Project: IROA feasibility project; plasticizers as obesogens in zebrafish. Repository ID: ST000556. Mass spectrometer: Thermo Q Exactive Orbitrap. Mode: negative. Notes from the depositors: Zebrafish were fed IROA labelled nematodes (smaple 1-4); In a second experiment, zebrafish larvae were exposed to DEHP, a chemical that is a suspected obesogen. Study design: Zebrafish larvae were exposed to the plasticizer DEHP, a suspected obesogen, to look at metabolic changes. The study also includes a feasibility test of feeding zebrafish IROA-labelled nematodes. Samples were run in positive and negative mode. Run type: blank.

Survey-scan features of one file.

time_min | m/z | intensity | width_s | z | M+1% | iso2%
5.20 | 92.007 | 5.4e4 | 26 | - | - | -
5.26 | 88.899 | 5.0e4 | 1 | - | - | -
5.27 | 72.992 | 1.2e5 | 2 | - | - | -
5.27 | 100.988 | 5.5e4 | 5 | - | - | -
5.31 | 89.076 | 5.4e4 | 1 | - | - | -
5.33 | 100.988 | 5.1e4 | 1 | - | - | -
5.35 | 178.984 | 7.8e4 | 313 | - | - | -
5.35 | 72.992 | 1.3e5 | 3 | - | - | -
5.38 | 90.992 | 2.3e5 | 5 | - | - | -
5.38 | 88.899 | 1.0e5 | 2 | - | - | -
5.38 | 72.992 | 1.3e5 | 4 | - | - | -
5.38 | 89.075 | 1.1e5 | 2 | - | - | -
5.38 | 100.988 | 5.1e4 | 3 | - | - | -
5.40 | 89.011 | 7.5e4 | 2 | - | - | -
5.42 | 88.983 | 1.9e5 | 10 | - | - | -
5.42 | 89.076 | 8.1e4 | 3 | - | - | -
5.44 | 72.992 | 1.4e5 | 2 | - | - | -
5.45 | 88.965 | 1.2e5 | 25 | - | - | -
5.45 | 89.074 | 7.7e4 | 2 | - | - | -
5.46 | 88.899 | 8.1e4 | 2 | - | - | -
5.46 | 88.983 | 1.9e5 | 5 | - | - | -
5.48 | 88.899 | 6.5e4 | 1 | - | - | -
5.50 | 100.988 | 5.2e4 | 1 | - | - | -
5.51 | 89.075 | 8.1e4 | 1 | - | - | -
5.53 | 72.992 | 1.4e5 | 5 | - | - | -
5.57 | 89.075 | 1.1e5 | 1 | - | - | -
5.58 | 88.899 | 9.0e4 | 1 | - | - | -
5.64 | 89.076 | 1.3e5 | 1 | - | - | -
5.64 | 89.075 | 1.2e5 | 3 | - | - | -
5.64 | 88.899 | 1.2e5 | 2 | - | - | -
5.66 | 100.988 | 5.1e4 | 1 | - | - | -
5.67 | 118.998 | 2.6e5 | 343 | - | - | -
5.67 | 89.010 | 1.4e5 | 36 | - | - | -
5.70 | 92.007 | 5.2e4 | 15 | - | - | -
5.72 | 89.010 | 1.1e5 | 3 | - | - | -
5.73 | 88.899 | 8.2e4 | 2 | - | - | -
5.74 | 88.983 | 1.9e5 | 7 | - | - | -
5.74 | 88.901 | 5.2e4 | 4 | - | - | -
5.78 | 89.075 | 1.2e5 | 1 | - | - | -
5.78 | 88.003 | 2.7e5 | 9 | - | - | -
5.78 | 88.899 | 7.9e4 | 2 | - | - | -
5.78 | 89.010 | 1.1e5 | 8 | - | - | -
5.79 | 88.983 | 1.6e5 | 4 | - | - | -
5.83 | 88.965 | 1.0e5 | 8 | - | - | -
5.85 | 89.075 | 7.7e4 | 2 | - | - | -
5.86 | 88.899 | 8.5e4 | 1 | - | - | -
5.87 | 88.966 | 9.4e4 | 7 | - | - | -
5.92 | 88.983 | 1.6e5 | 5 | - | - | -
5.96 | 88.899 | 6.7e4 | 1 | - | - | -
5.96 | 89.075 | 8.5e4 | 1 | - | - | -
5.96 | 88.901 | 5.5e4 | 2 | - | - | -
6.04 | 89.075 | 7.0e4 | 2 | - | - | -
6.04 | 88.899 | 5.5e4 | 2 | - | - | -
6.06 | 88.965 | 9.5e4 | 5 | - | - | -
6.06 | 72.992 | 3.8e5 | 79 | 1 | 4 | -
6.08 | 92.025 | 6.6e4 | 13 | - | - | -
6.10 | 88.983 | 1.3e5 | 5 | - | - | -
6.13 | 92.007 | 5.7e4 | 32 | - | - | -
6.16 | 100.004 | 6.2e5 | 77 | - | - | -
6.16 | 148.025 | 6.2e4 | 56 | - | - | -
6.16 | 85.004 | 5.2e5 | 118 | - | - | -
6.16 | 83.024 | 1.8e5 | 12 | - | - | -
6.20 | 89.075 | 6.0e4 | 1 | - | - | -
6.22 | 92.025 | 8.0e4 | 9 | - | - | -
6.24 | 92.025 | 8.7e4 | 4 | - | - | -
6.24 | 132.030 | 6.8e4 | 90 | - | - | -
6.32 | 92.025 | 8.1e4 | 3 | - | - | -
6.34 | 89.075 | 5.2e4 | 2 | - | - | -
6.34 | 88.899 | 5.4e4 | 3 | - | - | -
6.36 | 103.003 | 1.5e5 | 69 | - | - | -
6.36 | 92.007 | 5.8e4 | 3 | - | - | -
6.36 | 88.966 | 6.9e4 | 7 | - | - | -
6.36 | 112.004 | 6.8e4 | 59 | - | - | -
6.36 | 87.008 | 6.4e4 | 86 | - | - | -
6.37 | 130.014 | 1.7e5 | 73 | - | - | -
6.37 | 75.008 | 1.2e5 | 85 | - | - | -
6.37 | 92.025 | 9.1e4 | 4 | - | - | -
6.37 | 99.019 | 7.8e4 | 22 | - | - | -
6.40 | 92.007 | 5.7e4 | 3 | - | - | -
6.44 | 92.007 | 6.3e4 | 5 | - | - | -
6.44 | 102.019 | 6.0e4 | 88 | - | - | -
6.46 | 92.025 | 9.0e4 | 4 | - | - | -
6.49 | 138.031 | 5.1e4 | 80 | - | - | -
6.50 | 88.966 | 5.6e4 | 3 | - | - | -
6.55 | 89.075 | 5.4e4 | 3 | - | - | -
6.56 | 114.019 | 9.4e4 | 81 | - | - | -
6.56 | 92.007 | 6.2e4 | 5 | - | - | -
6.57 | 92.025 | 9.7e4 | 5 | - | - | -
6.58 | 118.015 | 7.5e4 | 89 | - | - | -
6.58 | 88.965 | 5.6e4 | 6 | - | - | -
6.59 | 146.961 | 1.1e5 | 503 | - | - | -
6.59 | 198.936 | 7.9e4 | 438 | - | - | -
6.59 | 157.025 | 6.7e4 | 70 | - | - | -
6.62 | 92.007 | 5.7e4 | 2 | - | - | -
6.63 | 92.025 | 1.0e5 | 4 | - | - | -
6.66 | 88.003 | 6.4e5 | 98 | - | - | -
6.66 | 99.019 | 8.6e4 | 60 | - | - | -
6.67 | 92.007 | 6.2e4 | 3 | - | - | -
6.69 | 92.025 | 1.0e5 | 11 | - | - | -
6.70 | 92.007 | 5.8e4 | 3 | - | - | -
6.70 | 84.008 | 2.7e5 | 92 | - | - | -
6.70 | 98.024 | 9.7e4 | 87 | - | - | -
6.70 | 88.965 | 5.1e4 | 4 | - | - | -
6.76 | 88.966 | 5.5e4 | 8 | - | - | -
6.77 | 92.007 | 6.1e4 | 2 | - | - | -
6.84 | 92.025 | 9.5e4 | 2 | - | - | -
6.86 | 92.007 | 6.1e4 | 9 | - | - | -
6.88 | 129.030 | 5.1e4 | 82 | - | - | -
6.98 | 137.036 | 6.1e4 | 83 | - | - | -
7.02 | 113.035 | 1.1e5 | 96 | 1 | 6 | -
7.02 | 92.007 | 6.3e4 | 4 | - | - | -
7.04 | 116.035 | 5.8e4 | 107 | - | - | -
7.10 | 96.969 | 2.2e5 | 547 | - | - | -
7.10 | 92.007 | 5.8e4 | 4 | - | - | -
7.10 | 123.020 | 5.6e4 | 80 | - | - | -
7.12 | 141.030 | 1.1e5 | 83 | - | - | -
7.12 | 125.036 | 1.0e5 | 85 | 1 | 6 | 2
7.14 | 83.024 | 5.0e5 | 99 | - | - | -
7.16 | 152.047 | 8.3e4 | 77 | - | - | -
7.16 | 111.020 | 7.8e4 | 94 | - | - | -
7.16 | 92.007 | 6.2e4 | 4 | - | - | -
7.18 | 108.020 | 5.1e4 | 82 | - | - | -
7.20 | 107.025 | 6.4e4 | 84 | 1 | 9 | -
7.23 | 92.007 | 6.2e4 | 3 | - | - | -
7.31 | 122.036 | 9.7e4 | 77 | - | - | -
7.31 | 92.007 | 6.2e4 | 3 | - | - | -
7.33 | 109.041 | 8.3e4 | 101 | - | - | -
7.33 | 75.008 | 6.7e4 | 7 | - | - | -
7.33 | 92.007 | 6.5e4 | 11 | - | - | -
7.35 | 92.025 | 7.3e4 | 2 | - | - | -
7.35 | 91.003 | 2.5e6 | 895 | - | - | -
7.37 | 132.868 | 2.5e5 | 16 | - | - | -
7.37 | 123.902 | 6.4e4 | 14 | - | - | -
7.38 | 134.866 | 2.6e5 | 14 | - | - | -
7.38 | 136.863 | 9.0e4 | 15 | - | - | -
7.42 | 136.051 | 5.6e4 | 83 | - | - | -
7.43 | 99.020 | 6.4e4 | 8 | - | - | -
7.47 | 92.025 | 6.7e4 | 13 | - | - | -
7.52 | 92.007 | 5.7e4 | 5 | - | - | -
7.55 | 99.020 | 5.2e4 | 15 | - | - | -
7.56 | 89.991 | 8.3e4 | 12 | - | - | -
7.62 | 146.939 | 7.6e4 | 527 | - | - | -
7.67 | 89.991 | 7.0e4 | 15 | - | - | -
7.69 | 92.025 | 5.1e4 | 2 | - | - | -
7.72 | 92.025 | 5.3e4 | 2 | - | - | -
7.74 | 92.007 | 5.8e4 | 11 | - | - | -
7.81 | 106.041 | 1.5e5 | 111 | - | - | -
7.90 | 72.992 | 5.2e4 | 4 | - | - | -
7.92 | 92.007 | 5.8e4 | 31 | - | - | -
8.15 | 165.019 | 1.0e5 | 16 | 1 | 11 | -
8.21 | 190.991 | 7.5e4 | 3 | 2 | 16 | -
8.40 | 174.956 | 1.5e6 | 306 | - | - | -
8.40 | 158.978 | 5.8e4 | 301 | - | - | -
8.43 | 88.004 | 1.1e5 | 16 | - | - | -
8.58 | 173.082 | 2.0e5 | 4 | 1 | 10 | -
8.62 | 92.007 | 5.2e4 | 14 | - | - | -
8.72 | 361.223 | 6.4e4 | 3 | 1 | 30 | -
8.74 | 182.989 | 7.8e4 | 26 | - | - | -
8.76 | 171.066 | 1.3e5 | 7 | - | - | -
8.77 | 85.004 | 1.1e5 | 2 | - | - | -
8.81 | 85.004 | 1.0e5 | 16 | - | - | -
8.84 | 164.927 | 9.7e4 | 298 | - | - | -
9.02 | 361.222 | 1.0e5 | 5 | 1 | 21 | -
9.18 | 242.943 | 1.6e5 | 293 | - | - | -
9.24 | 187.097 | 7.1e5 | 2 | 1 | 9 | 1
9.24 | 209.079 | 8.9e4 | 3 | 1 | 8 | -
9.33 | 83.024 | 9.6e4 | 61 | - | - | -
9.45 | 228.994 | 5.6e4 | 3 | 1 | 7 | -
9.46 | 182.989 | 2.4e5 | 3 | 1 | 4 | -
9.64 | 88.988 | 8.1e4 | 5 | - | - | -
9.67 | 88.988 | 8.2e4 | 3 | - | - | -
9.78 | 88.988 | 6.7e4 | 10 | - | - | -
9.87 | 201.114 | 1.1e5 | 2 | 1 | 12 | -
10.27 | 196.025 | 6.6e5 | 9 | - | - | -
10.29 | 197.029 | 5.8e4 | 9 | - | - | -
10.41 | 138.019 | 8.6e4 | 9 | - | - | -
10.45 | 215.129 | 6.9e4 | 2 | 1 | 12 | -
10.48 | 449.277 | 1.1e5 | 2 | 1 | 26 | 4
10.55 | 181.087 | 9.9e4 | 4 | 1 | 12 | -
10.57 | 168.030 | 2.8e5 | 8 | 1 | 9 | -
10.58 | 242.176 | 9.6e4 | 2 | 1 | 13 | -
10.60 | 449.277 | 9.9e4 | 2 | 1 | 27 | 6
10.64 | 225.150 | 1.7e5 | 3 | 1 | 16 | -
10.96 | 329.233 | 6.5e5 | 2 | 1 | 22 | 3
10.96 | 397.221 | 6.5e4 | 2 | 1 | 21 | -
10.98 | 92.007 | 5.0e4 | 91 | - | - | -
11.08 | 397.221 | 6.0e4 | 3 | 1 | 25 | -
11.09 | 329.233 | 6.0e5 | 2 | 1 | 19 | 3
11.10 | 449.277 | 6.2e4 | 4 | 1 | 26 | -
11.13 | 85.004 | 6.6e4 | 48 | - | - | -
11.17 | 239.059 | 2.9e5 | 3 | - | - | -
11.21 | 213.015 | 1.1e6 | 7 | 1 | 7 | 1
11.21 | 92.007 | 5.1e4 | 14 | - | - | -
11.21 | 169.087 | 3.3e5 | 3 | 1 | 10 | -
11.66 | 92.007 | 5.1e4 | 17 | - | - | -
11.67 | 329.233 | 4.9e5 | 4 | 1 | 20 | 3
11.68 | 85.004 | 6.9e4 | 13 | - | - | -
11.89 | 85.004 | 6.2e4 | 10 | - | - | -
12.01 | 309.170 | 9.8e4 | 2 | 1 | 22 | -
12.06 | 85.004 | 6.0e4 | 102 | - | - | -
12.12 | 293.175 | 1.1e6 | 3 | 1 | 21 | 3
12.12 | 361.163 | 1.2e5 | 2 | 1 | 20 | -
12.18 | 309.170 | 2.8e5 | 3 | 1 | 19 | 3
12.20 | 207.139 | 8.7e4 | 3 | 1 | 17 | -
12.22 | 368.976 | 1.8e5 | 3 | 1 | 8 | -
12.23 | 412.967 | 2.7e5 | 3 | 1 | 9 | 1
12.35 | 435.296 | 5.7e4 | 2 | 1 | 26 | 4
12.51 | 309.170 | 9.8e4 | 3 | 1 | 17 | -
12.52 | 265.147 | 1.4e5 | 3 | 1 | 14 | 5
12.58 | 191.108 | 1.3e5 | 3 | 1 | 13 | -
12.61 | 239.129 | 2.1e5 | 3 | 1 | 15 | 1
12.68 | 311.185 | 2.1e5 | 2 | 1 | 19 | 2
12.72 | 315.254 | 5.9e4 | 3 | 1 | 19 | -
12.77 | 293.175 | 2.6e6 | 2 | 1 | 20 | 2
12.77 | 361.163 | 2.4e5 | 2 | 1 | 21 | 4
12.77 | 92.007 | 5.2e4 | 27 | - | - | -
12.79 | 315.254 | 1.5e5 | 3 | 1 | 20 | 3
12.80 | 313.079 | 3.0e5 | 3 | 1 | 28 | 14
12.90 | 214.051 | 2.3e5 | 3 | 1 | 14 | -
12.96 | 383.241 | 7.3e4 | 2 | 1 | 18 | -
12.97 | 315.254 | 7.4e5 | 2 | 1 | 21 | 3
13.00 | 295.156 | 8.1e4 | 2 | 1 | 18 | -
13.14 | 293.175 | 2.5e5 | 3 | 1 | 20 | 3
13.19 | 224.093 | 6.0e4 | 3 | 1 | 12 | -
13.24 | 277.180 | 4.1e5 | 3 | 1 | 19 | 2
13.25 | 92.007 | 5.3e4 | 15 | - | - | -
13.25 | 345.169 | 5.2e4 | 3 | 1 | 24 | -
13.31 | 194.082 | 2.5e5 | 3 | 1 | 10 | -
13.52 | 293.179 | 5.3e4 | 4 | 1 | 22 | -
13.54 | 277.145 | 3.1e5 | 3 | 1 | 18 | 2
13.75 | 96.969 | 2.0e5 | 1 | - | - | -
13.91 | 165.041 | 3.5e5 | 3 | - | - | -
13.98 | 221.154 | 3.1e5 | 2 | 1 | 15 | 1
14.21 | 233.155 | 2.7e5 | 3 | 1 | 17 | 2
14.27 | 299.260 | 5.7e4 | 3 | 1 | 29 | -
14.30 | 235.170 | 6.6e4 | 3 | 1 | 16 | -
14.33 | 239.068 | 2.1e5 | 3 | 1 | 11 | 1
14.46 | 299.260 | 1.9e5 | 3 | 1 | 19 | 3
14.58 | 299.260 | 1.7e5 | 3 | 1 | 22 | 3
14.82 | 165.041 | 1.3e5 | 3 | - | - | -
14.82 | 223.028 | 6.3e4 | 3 | - | - | -
14.82 | 239.059 | 4.8e5 | 3 | - | - | -
14.82 | 240.059 | 8.5e4 | 3 | - | - | -
14.97 | 802.558 | 6.6e4 | 187 | - | - | -
15.05 | 92.025 | 5.2e4 | 4 | - | - | -
15.07 | 828.577 | 6.4e4 | 180 | - | - | -
15.24 | 250.144 | 1.5e5 | 3 | 1 | 17 | -
15.26 | 92.025 | 5.2e4 | 2 | - | - | -
15.35 | 92.025 | 5.9e4 | 11 | 1 | 6 | -
15.50 | 92.025 | 5.0e4 | 1 | - | - | -
15.57 | 92.025 | 5.2e4 | 4 | - | - | -
15.62 | 92.025 | 5.9e4 | 5 | - | - | -
15.67 | 106.041 | 5.6e5 | 1 | 1 | 6 | -
15.67 | 239.059 | 4.5e5 | 3 | - | - | -
15.67 | 83.024 | 1.1e5 | 1 | 1 | 2 | -
15.67 | 223.028 | 7.0e4 | 3 | - | - | -
15.67 | 92.025 | 6.7e4 | 2 | - | - | -
15.67 | 109.041 | 5.3e4 | 4 | 1 | 3 | -
15.68 | 313.079 | 2.2e5 | 4 | 1 | 26 | 15
15.68 | 240.059 | 7.3e4 | 3 | - | - | -
15.74 | 92.025 | 5.4e4 | 1 | - | - | -
15.79 | 92.025 | 6.6e4 | 10 | - | - | -
15.94 | 92.025 | 5.7e4 | 2 | - | - | -
16.04 | 92.025 | 6.4e4 | 5 | - | - | -
16.07 | 92.025 | 5.7e4 | 2 | - | - | -
16.12 | 92.025 | 5.9e4 | 3 | - | - | -
16.23 | 106.041 | 4.6e5 | 8 | 1 | 6 | -
16.23 | 533.182 | 1.4e5 | 5 | 1 | 38 | 19
16.23 | 92.025 | 7.5e4 | 13 | - | - | -
16.23 | 107.036 | 5.7e4 | 44 | - | - | -
16.36 | 92.025 | 6.0e4 | 6 | - | - | -
16.45 | 92.025 | 5.5e4 | 2 | - | - | -
16.49 | 92.025 | 6.8e4 | 3 | 1 | 8 | -
16.66 | 92.025 | 6.0e4 | 1 | - | - | -
16.69 | 92.025 | 7.3e4 | 1 | - | - | -
16.69 | 165.041 | 1.8e5 | 5 | - | - | -
16.70 | 313.079 | 3.0e5 | 3 | 1 | 26 | 14
16.70 | 655.161 | 5.7e4 | 3 | 1 | 59 | 43
16.81 | 92.025 | 9.2e4 | 8 | - | - | -
16.85 | 92.025 | 9.3e4 | 3 | - | - | -
16.86 | 112.985 | 2.3e6 | 632 | - | - | -
16.86 | 129.976 | 1.6e5 | 202 | - | - | -
16.86 | 146.966 | 1.4e5 | 202 | - | - | -
16.88 | 102.956 | 1.8e5 | 238 | - | - | -
16.88 | 119.947 | 8.5e4 | 31 | - | - | -
16.89 | 316.947 | 1.1e5 | 188 | - | - | -
16.89 | 384.936 | 6.8e4 | 184 | - | - | -
16.90 | 135.971 | 1.6e5 | 91 | - | - | -
16.91 | 306.919 | 6.6e4 | 106 | - | - | -
16.95 | 104.953 | 6.4e4 | 107 | - | - | -
16.96 | 238.931 | 6.4e4 | 109 | - | - | -
16.97 | 248.961 | 1.6e5 | 254 | - | - | -
16.98 | 100.961 | 5.6e4 | 124 | - | - | -
16.99 | 180.973 | 1.2e5 | 601 | - | - | -
17.00 | 92.025 | 1.1e5 | 8 | - | - | -
17.00 | 149.994 | 6.0e4 | 57 | - | - | -
17.00 | 452.921 | 5.4e4 | 205 | - | - | -
17.02 | 110.036 | 1.6e6 | 3 | - | - | -
17.02 | 108.020 | 7.7e5 | 4 | - | - | -
17.02 | 135.031 | 3.2e5 | 3 | - | - | -
17.02 | 123.031 | 3.1e5 | 2 | - | - | -
17.02 | 107.012 | 2.9e5 | 3 | - | - | -
17.02 | 129.033 | 2.5e5 | 1 | - | - | -
17.02 | 107.025 | 2.5e5 | 5 | - | - | -
17.02 | 124.051 | 2.4e5 | 3 | - | - | -
17.02 | 121.052 | 2.4e5 | 3 | - | - | -
17.02 | 102.009 | 2.4e5 | 5 | - | - | -
17.02 | 109.028 | 2.2e5 | 3 | - | - | -
17.02 | 168.032 | 1.5e5 | 4 | - | - | -
17.02 | 146.036 | 1.2e5 | 4 | - | - | -
17.02 | 93.020 | 1.2e5 | 4 | - | - | -
17.02 | 97.040 | 1.2e5 | 3 | - | - | -
17.02 | 186.078 | 1.1e5 | 3 | - | - | -
17.02 | 94.041 | 1.1e5 | 2 | - | - | -
17.02 | 144.020 | 1.0e5 | 4 | - | - | -
17.02 | 82.040 | 1.0e5 | 3 | - | - | -
17.02 | 173.046 | 9.8e4 | 3 | - | - | -
17.02 | 98.036 | 9.4e4 | 3 | - | - | -
17.02 | 185.058 | 7.9e4 | 2 | - | - | -
17.02 | 176.057 | 7.0e4 | 2 | - | - | -
17.02 | 136.015 | 7.0e4 | 3 | - | - | -
17.02 | 209.058 | 6.3e4 | 3 | - | - | -
17.02 | 148.063 | 5.4e4 | 2 | - | - | -
17.02 | 162.043 | 5.1e4 | 2 | - | - | -
17.02 | 131.036 | 8.6e6 | 3 | 1 | 6 | 1
17.02 | 117.021 | 3.0e6 | 4 | 1 | 5 | 8
17.02 | 122.036 | 2.0e6 | 3 | 1 | 6 | -
17.02 | 107.036 | 1.3e6 | 3 | 1 | 5 | 12
17.02 | 158.047 | 6.5e5 | 3 | - | - | -
17.02 | 141.021 | 6.4e5 | 4 | 1 | 7 | -
17.02 | 147.031 | 6.4e5 | 3 | 1 | 5 | -
17.02 | 134.036 | 6.3e5 | 4 | - | - | -
17.02 | 121.028 | 6.2e5 | 5 | - | - | -
17.02 | 120.057 | 6.0e5 | 4 | 1 | 6 | -
17.02 | 120.044 | 5.2e5 | 4 | 1 | 7 | -
17.02 | 119.036 | 4.6e5 | 4 | 1 | 6 | 18
17.02 | 118.005 | 3.9e5 | 4 | - | - | -
17.02 | 149.046 | 3.8e5 | 3 | 1 | 7 | -
17.02 | 124.015 | 3.5e5 | 3 | - | - | -
17.02 | 132.020 | 3.5e5 | 3 | - | - | -
17.02 | 142.016 | 3.0e5 | 4 | - | - | -
17.02 | 161.047 | 3.0e5 | 3 | - | - | -
17.02 | 134.059 | 2.7e5 | 3 | - | - | -
17.02 | 146.047 | 2.6e5 | 4 | - | - | -
17.02 | 133.015 | 2.2e5 | 3 | - | - | -
17.02 | 132.032 | 2.1e5 | 3 | - | - | -
17.02 | 93.028 | 2.0e5 | 4 | 1 | 10 | -
17.02 | 136.051 | 2.0e5 | 3 | - | - | -
17.02 | 128.013 | 1.9e5 | 4 | - | - | -
17.02 | 159.031 | 1.9e5 | 4 | - | - | -
17.02 | 79.017 | 1.8e5 | 1 | 1 | 4 | -
17.02 | 160.063 | 1.7e5 | 3 | - | - | -
17.02 | 197.058 | 1.6e5 | 3 | - | - | -
17.02 | 188.057 | 1.2e5 | 2 | - | - | -
17.02 | 160.039 | 1.1e5 | 3 | - | - | -
17.02 | 163.063 | 1.1e5 | 2 | - | - | -
17.02 | 109.004 | 9.5e4 | 6 | - | - | -
17.02 | 183.043 | 9.3e4 | 3 | - | - | -
17.02 | 174.079 | 8.3e4 | 2 | - | - | -
17.02 | 171.067 | 8.0e4 | 5 | - | - | -
17.02 | 135.068 | 8.0e4 | 3 | - | - | -
17.02 | 123.044 | 7.6e4 | 3 | - | - | -
17.02 | 186.042 | 6.8e4 | 3 | - | - | -
17.02 | 171.043 | 5.3e4 | 3 | - | - | -
17.02 | 155.036 | 3.3e5 | 4 | - | - | -
17.02 | 144.056 | 9.7e4 | 1 | - | - | -
17.02 | 195.042 | 5.5e4 | 4 | - | - | -
17.03 | 133.052 | 1.4e6 | 3 | 1 | 6 | 1
17.03 | 157.051 | 5.9e5 | 4 | 1 | 3 | 27
17.03 | 132.056 | 3.6e5 | 5 | - | - | -
17.03 | 159.067 | 2.8e5 | 4 | 1 | 7 | -
17.03 | 184.063 | 2.8e5 | 4 | - | - | -
17.03 | 147.068 | 2.2e5 | 3 | - | - | -
17.03 | 174.042 | 2.2e5 | 2 | - | - | -
17.03 | 144.032 | 2.0e5 | 4 | - | - | -
17.03 | 182.047 | 1.7e5 | 4 | - | - | -
17.03 | 150.031 | 1.6e5 | 3 | - | - | -
17.03 | 145.016 | 1.6e5 | 3 | 1 | 6 | -
17.03 | 148.051 | 1.2e5 | 3 | - | - | -
17.03 | 80.025 | 1.0e5 | 4 | - | - | -
17.03 | 183.055 | 1.0e5 | 4 | - | - | -
17.03 | 157.040 | 9.5e4 | 4 | - | - | -
17.03 | 138.031 | 8.2e4 | 4 | - | - | -
17.03 | 173.071 | 7.4e4 | 2 | - | - | -
17.03 | 199.073 | 6.8e4 | 3 | - | - | -
17.03 | 111.039 | 6.8e4 | 2 | - | - | -
17.03 | 150.055 | 5.9e4 | 2 | - | - | -
17.03 | 175.062 | 5.8e4 | 3 | - | - | -
17.03 | 137.047 | 5.8e4 | 2 | - | - | -
17.03 | 184.051 | 5.2e4 | 3 | - | - | -
17.03 | 83.024 | 1.0e7 | 3 | 1 | 3 | -
17.03 | 106.041 | 4.6e6 | 4 | 1 | 6 | -
17.03 | 92.025 | 4.5e6 | 4 | - | - | -
17.03 | 90.009 | 4.2e6 | 5 | 1 | 4 | -
17.03 | 105.033 | 1.3e6 | 5 | - | - | -
17.03 | 130.028 | 1.3e6 | 4 | - | - | -
17.03 | 145.052 | 1.2e6 | 4 | 1 | 6 | -
17.03 | 143.036 | 8.4e5 | 4 | - | - | -
17.03 | 170.047 | 6.4e5 | 3 | - | - | -
17.03 | 99.019 | 5.8e5 | 3 | - | - | -
